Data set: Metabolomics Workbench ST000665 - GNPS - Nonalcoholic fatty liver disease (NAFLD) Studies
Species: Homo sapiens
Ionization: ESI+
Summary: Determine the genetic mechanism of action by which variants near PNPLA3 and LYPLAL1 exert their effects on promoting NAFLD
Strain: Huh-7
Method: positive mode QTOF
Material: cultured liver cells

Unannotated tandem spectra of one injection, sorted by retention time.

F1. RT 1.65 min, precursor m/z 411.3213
#质荷比,相对强度
351.2161,4
311.1928,4
293.1793,23
217.0170,100
59.0624,3

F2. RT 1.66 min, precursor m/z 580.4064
#质荷比,相对强度
580.4080,12
522.3553,100
504.3452,5
184.0733,57

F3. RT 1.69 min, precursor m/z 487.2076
#质荷比,相对强度
487.2089,100
445.0032,3
427.2125,2
427.0085,12
368.1882,2
367.1899,16
367.1084,2
341.2972,1
324.9088,2
293.1747,6
251.0011,5
250.9908,5
232.9825,31
148.8881,6
146.8731,5

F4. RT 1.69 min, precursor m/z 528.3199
#质荷比,相对强度
526.6758,3
469.2899,100
387.2912,54
345.2957,18
340.2960,4
339.2895,55
289.2735,6
273.2606,3
131.0065,5
104.1079,5
86.0977,4

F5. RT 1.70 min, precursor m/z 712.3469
#质荷比,相对强度
544.3380,20
518.3239,100
485.2677,5
459.2469,28

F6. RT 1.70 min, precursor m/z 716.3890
#质荷比,相对强度
716.3864,17
544.3314,4
522.3560,100
184.0739,32

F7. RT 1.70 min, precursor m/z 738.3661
#质荷比,相对强度
738.3652,11
544.3383,100
485.2637,22
339.2883,4
146.9812,3

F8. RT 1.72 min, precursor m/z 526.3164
#质荷比,相对强度
509.4025,9
508.3590,4
508.3044,8
483.2490,96
466.1382,5
421.2737,7
385.2690,22
363.2885,21
354.3047,4
341.3065,45
332.3147,26
327.2011,14
290.2955,7
272.2588,100
187.0811,6
186.0777,20
185.0756,12
184.0727,25
164.0071,14
155.0109,4
133.0876,3
120.9653,9

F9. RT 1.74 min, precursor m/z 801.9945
#质荷比,相对强度
802.0036,100
684.3112,2
684.2814,1
632.8652,1
560.3185,1
547.7969,2
547.4034,34
547.2955,1
545.3430,2
544.3319,1
541.3275,13
522.3529,1
487.2068,1
457.2053,1
372.1858,2
339.2909,1
311.1877,3
293.1790,21
240.1001,2
104.1069,1

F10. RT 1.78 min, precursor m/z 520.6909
#质荷比,相对强度
518.3195,9
504.3451,3
502.3236,14
499.2855,4
485.3506,6
475.2173,12
461.2546,100
460.2538,29
457.1996,20
443.3670,6
339.2855,14
315.2820,8
314.2766,4
313.2773,7
184.0723,72
148.9834,3
146.9767,5
125.0028,3
104.1074,15
100.1129,4

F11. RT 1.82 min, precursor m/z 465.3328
#质荷比,相对强度
465.3318,100
405.2177,2
345.1999,11
344.1990,5
343.1953,6
59.0624,58

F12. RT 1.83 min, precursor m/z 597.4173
#质荷比,相对强度
597.4205,12
537.2232,47
343.1951,100

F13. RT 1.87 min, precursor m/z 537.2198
#质荷比,相对强度
537.2225,100
495.1930,4
477.1851,11
417.1413,2
343.1947,44
319.1969,2
250.9903,1
232.9813,9
148.8890,3

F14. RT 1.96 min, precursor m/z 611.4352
#质荷比,相对强度
611.4362,52
349.2053,8
331.1935,100
319.1967,16

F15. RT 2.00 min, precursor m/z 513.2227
#质荷比,相对强度
513.2235,100
495.3480,3
495.3265,1
411.1071,1
393.1194,1
337.2141,1
319.3300,1
319.2168,1
319.1959,11
250.9945,3
232.9836,15
187.0754,1
186.0781,4
185.0905,1
185.0807,2
184.0751,5
148.8883,3
146.8711,1
124.9996,2
104.1110,2

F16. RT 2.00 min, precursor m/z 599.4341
#质荷比,相对强度
599.4351,47
337.2057,12
319.1945,100

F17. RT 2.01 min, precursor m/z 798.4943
#质荷比,相对强度
798.4946,46
738.1570,3
737.4276,11
737.3980,3
518.3198,11
518.2576,100
475.2395,5
475.2136,13
457.2011,63

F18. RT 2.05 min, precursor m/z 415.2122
#质荷比,相对强度
415.2080,100
397.3172,1
397.3026,1
379.3056,2
369.3229,1
356.2908,2
355.3018,1
355.2290,1
355.2207,1
337.1984,1
336.3338,1
336.3230,1
319.1960,3
313.2094,1
309.2056,3
303.0862,6
301.1466,1
295.2040,1
295.0070,3
275.1545,6
240.0985,2
233.1764,1
221.0928,3
219.1192,1
217.0226,1
195.0422,1
184.0741,2
162.9480,2
155.0679,1
119.0939,1
119.0848,3
112.9937,1
104.1057,1
95.0881,1
85.0301,1
59.0625,1

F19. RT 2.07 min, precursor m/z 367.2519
#质荷比,相对强度
325.2046,18
307.1947,100

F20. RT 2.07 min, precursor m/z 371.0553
#质荷比,相对强度
371.0551,82
355.0639,15
353.0483,12
336.3232,49
329.0031,20
319.2972,11
311.1950,27
311.0005,17
268.2617,24
266.9973,13
243.1140,12
232.9975,5
195.0355,100
184.8526,9
168.9781,6
116.9654,33
73.0519,5
59.0624,16
57.0766,7

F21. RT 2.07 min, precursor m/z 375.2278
#质荷比,相对强度
375.2271,100
358.3045,1
358.1475,1
334.1722,12
334.1422,1
314.9868,3

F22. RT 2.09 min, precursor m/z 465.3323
#质荷比,相对强度
465.3324,100
405.2269,2
405.1825,7
405.1588,2
405.1346,4
405.0948,4
345.2215,8
304.2335,5
303.2467,2
232.9760,3
223.0582,2
195.0271,2
59.0621,58

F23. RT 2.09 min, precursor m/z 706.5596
#质荷比,相对强度
706.5692,17
689.4260,8
648.4277,6
648.4006,5
646.5036,5
646.2849,6
633.3626,12
532.3362,17
512.3861,4
512.3585,45
511.3684,8
511.3459,4
510.3567,14
493.2686,4
473.2564,7
426.9930,4
379.2508,6
378.2085,4
377.2526,18
376.3121,5
376.2316,45
375.2473,4
375.2253,26
319.1979,8
300.2890,63
282.2776,100
259.1666,12
203.0121,3
185.0810,3
184.0717,18
104.1068,6

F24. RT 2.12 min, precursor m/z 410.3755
#质荷比,相对强度
410.3751,100
393.3227,5
393.2829,3
393.2244,28
375.2564,9
369.2066,15
352.3157,6
351.2437,5
350.2767,6
309.1961,3
279.1633,7
261.1501,5
167.0329,10
149.0235,80
113.1326,2
100.1142,3
59.0624,74

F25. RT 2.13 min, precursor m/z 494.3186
#质荷比,相对强度
494.3192,23
353.3059,8
282.2783,6
195.0355,100
184.0706,4
116.9680,11

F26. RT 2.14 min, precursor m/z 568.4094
#质荷比,相对强度
568.4073,8
510.3545,100
492.3504,6
374.3016,24
184.0733,14
104.1068,3

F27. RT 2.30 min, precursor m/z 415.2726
#质荷比,相对强度
355.2139,24
313.2061,21
295.1955,100

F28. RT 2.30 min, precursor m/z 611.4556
#质荷比,相对强度
611.4568,18
569.4443,8
551.4338,98
491.2245,7
490.2281,3
355.2184,10
313.2068,22
295.1949,100

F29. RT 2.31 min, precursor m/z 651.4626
#质荷比,相对强度
651.4551,79
395.2254,38
363.2200,7
345.2104,100
184.0738,9

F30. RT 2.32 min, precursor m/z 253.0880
#质荷比,相对强度
253.0894,12
195.0364,100
134.9787,7
116.9685,71
88.9378,4
59.0628,51

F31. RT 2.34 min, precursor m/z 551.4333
#质荷比,相对强度
551.4312,71
534.2961,8
509.1801,4
491.2196,6
491.1901,4
471.3773,4
431.2048,5
430.1939,4
413.3212,11
351.2306,6
313.2034,23
295.1968,100
237.1678,3
195.0355,6
184.0729,8

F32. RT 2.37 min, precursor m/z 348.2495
#质荷比,相对强度
348.2481,100
331.2828,15
313.2746,10
313.2384,7
286.1650,5
239.2368,6
228.9666,4
197.1491,6
113.0600,55
98.9820,3
69.0358,3

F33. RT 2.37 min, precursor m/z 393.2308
#质荷比,相对强度
393.2344,18
360.2071,3
351.2239,11
335.3058,4
333.2100,100
306.9192,7
217.0196,21
195.0318,6
149.0225,6

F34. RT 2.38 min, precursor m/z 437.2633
#质荷比,相对强度
437.2692,29
419.3486,8
395.2181,5
377.2009,15
352.2426,3
336.1993,5
336.1826,16
317.2360,6
316.3203,100
295.1950,6
256.9694,9
59.0636,19

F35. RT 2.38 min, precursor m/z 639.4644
#质荷比,相对强度
639.4642,56
363.2198,12
345.2108,100
333.2086,18
322.2192,3

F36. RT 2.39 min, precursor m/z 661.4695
#质荷比,相对强度
601.4506,39
601.3166,4
405.2278,7
363.2163,8
345.2097,100

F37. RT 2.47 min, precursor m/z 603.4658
#质荷比,相对强度
603.4644,47
339.2209,20
321.2102,100

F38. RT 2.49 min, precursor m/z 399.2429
#质荷比,相对强度
399.2436,100
382.3361,28
381.3210,42
381.2350,19
364.2888,18
363.3055,23
355.2042,5
353.3102,27
339.2224,36
335.2828,18
322.2084,13
321.2268,43
321.2056,100
310.3127,21
310.2972,13
299.1553,31
296.2954,94
290.2541,33
287.2122,4
287.1943,8
280.2657,12
261.1268,20
241.1720,11
217.0214,21
199.0724,7
159.1260,3
81.0679,4
70.0706,6
59.0636,7

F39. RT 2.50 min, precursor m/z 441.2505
#质荷比,相对强度
381.2330,18
339.2214,16
321.2109,100

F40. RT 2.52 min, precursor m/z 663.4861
#质荷比,相对强度
663.4861,7
603.4662,87
381.2310,8
339.2213,19
321.2111,100
